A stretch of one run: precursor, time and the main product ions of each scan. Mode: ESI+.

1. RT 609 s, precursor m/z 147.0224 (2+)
peak_list = [(60.082,51),(61.085,42),(87.045,77),(88.048,100),(101.017,27),(147.022,15)]

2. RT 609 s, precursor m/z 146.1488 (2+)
peak_list = [(60.082,52),(87.045,100)]

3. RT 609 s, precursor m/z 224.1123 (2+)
peak_list = [(56.050,6),(74.061,11),(86.061,14),(158.082,10),(188.092,31),(206.103,100),(224.113,23)]

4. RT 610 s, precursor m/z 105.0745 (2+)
peak_list = [(58.066,35),(59.069,100)]

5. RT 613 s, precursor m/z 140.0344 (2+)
peak_list = [(94.029,3),(112.040,74),(140.034,100)]

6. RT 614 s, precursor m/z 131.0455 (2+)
peak_list = [(57.046,4),(85.040,100),(85.085,6),(131.045,43)]

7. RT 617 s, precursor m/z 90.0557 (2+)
peak_list = [(70.897,7),(70.902,8),(72.082,88),(73.947,6),(77.166,7),(77.203,8),(84.335,6),(84.382,6),(90.056,100),(92.511,6)]

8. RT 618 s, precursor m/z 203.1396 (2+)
peak_list = [(70.066,11),(84.082,100),(98.097,12),(129.103,68),(130.086,20),(140.107,9),(147.113,17),(167.118,9),(185.129,7),(203.139,76)]

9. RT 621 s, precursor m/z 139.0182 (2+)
peak_list = [(56.966,100),(77.299,33),(77.304,34),(77.363,40),(80.840,30),(84.490,31),(84.538,30),(84.558,34),(107.873,35),(121.785,28)]

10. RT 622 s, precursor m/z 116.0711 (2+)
peak_list = [(70.066,100),(116.071,29)]

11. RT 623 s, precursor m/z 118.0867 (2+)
peak_list = [(55.055,13),(72.082,100),(118.087,8)]

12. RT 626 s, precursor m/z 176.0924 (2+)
peak_list = [(70.066,17),(77.940,3),(87.045,39),(90.056,11),(98.061,42),(113.079,5),(116.071,44),(140.071,20),(158.081,5),(176.092,100)]

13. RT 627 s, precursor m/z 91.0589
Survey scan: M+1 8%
peak_list = [(59.646,3),(73.418,3),(73.593,3),(73.801,3),(84.000,3),(84.128,3),(84.151,4),(84.219,3),(86.354,3),(91.059,100)]

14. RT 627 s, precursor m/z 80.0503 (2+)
peak_list = [(53.040,1),(80.050,100)]

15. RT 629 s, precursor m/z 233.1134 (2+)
peak_list = [(56.050,8),(58.066,63),(84.045,59),(104.071,100),(130.050,24),(170.081,25),(216.087,25),(233.113,36)]

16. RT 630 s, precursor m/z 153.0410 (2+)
peak_list = [(55.030,3),(81.009,2),(83.025,2),(107.035,1),(108.020,1),(110.035,13),(135.030,1),(136.014,4),(153.041,100)]

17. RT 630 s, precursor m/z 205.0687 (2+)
peak_list = [(74.048,1),(77.255,2),(77.943,2),(80.649,2),(84.081,3),(84.489,2),(84.572,2),(130.724,2),(152.479,3),(205.068,100)]

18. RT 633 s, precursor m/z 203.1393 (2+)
peak_list = [(56.050,5),(84.082,100),(130.087,75),(140.107,10),(203.139,47)]

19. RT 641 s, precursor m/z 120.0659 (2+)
peak_list = [(56.050,58),(74.061,100),(102.055,31),(120.066,13)]

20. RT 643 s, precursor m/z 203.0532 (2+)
peak_list = [(56.050,4),(84.082,100),(130.087,77),(140.107,9),(203.053,10)]

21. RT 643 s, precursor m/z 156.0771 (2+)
peak_list = [(82.053,4),(83.061,15),(93.045,9),(95.061,6),(110.072,100),(156.077,35)]

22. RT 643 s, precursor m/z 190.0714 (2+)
peak_list = [(57.034,18),(74.024,30),(88.040,57),(116.034,18),(134.045,100),(144.066,10),(172.060,18),(190.071,8)]

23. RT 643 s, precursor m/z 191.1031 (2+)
peak_list = [(56.051,9),(62.061,100),(84.045,67),(84.554,4),(128.071,33),(130.050,18),(173.092,19),(174.076,60),(191.103,35)]

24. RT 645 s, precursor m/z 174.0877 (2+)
peak_list = [(60.057,6),(68.050,6),(70.066,53),(71.050,8),(114.055,100),(174.088,52)]

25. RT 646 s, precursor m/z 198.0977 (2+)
peak_list = [(61.029,39),(73.029,11),(77.328,13),(80.803,11),(85.029,100),(91.040,92),(97.029,40),(127.039,58),(145.050,80),(163.060,81)]

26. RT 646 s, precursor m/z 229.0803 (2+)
peak_list = [(70.066,19),(76.869,2),(83.987,2),(87.881,2),(107.872,2),(114.067,26),(116.071,9),(131.432,2),(139.048,6),(229.080,100)]

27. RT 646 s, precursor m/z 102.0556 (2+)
peak_list = [(56.050,100),(84.045,7),(102.056,18)]

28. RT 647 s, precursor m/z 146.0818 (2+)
peak_list = [(55.055,13),(60.082,59),(82.066,41),(87.045,100),(100.076,23),(128.071,18),(146.081,59)]

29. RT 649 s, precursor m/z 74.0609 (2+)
peak_list = [(56.050,100),(57.034,42),(74.061,96)]

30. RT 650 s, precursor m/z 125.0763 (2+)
peak_list = [(60.057,64),(78.068,100),(107.066,29),(125.077,9)]

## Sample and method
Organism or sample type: Homo sapiens
Mass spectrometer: Thermo Q Exactive HF hybrid Orbitrap
Study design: Global polar stool metabolomics in children at high risk of peanut allergy, comparing those who developed peanut allergy with those who stayed tolerant. Stool was sampled in infancy and again in mid-childhood from the same children.
Preparation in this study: Stool polar metabolite extraction at 10 mg/mL; HILIC (SeQuant ZIC-pHILIC) LC-MS/MS on Thermo Q Exactive HF with data-dependent acquisition.
Sample: material: feces; clinical group: peanut allergic; time: infancy; allergic infant: Allergic infant
Data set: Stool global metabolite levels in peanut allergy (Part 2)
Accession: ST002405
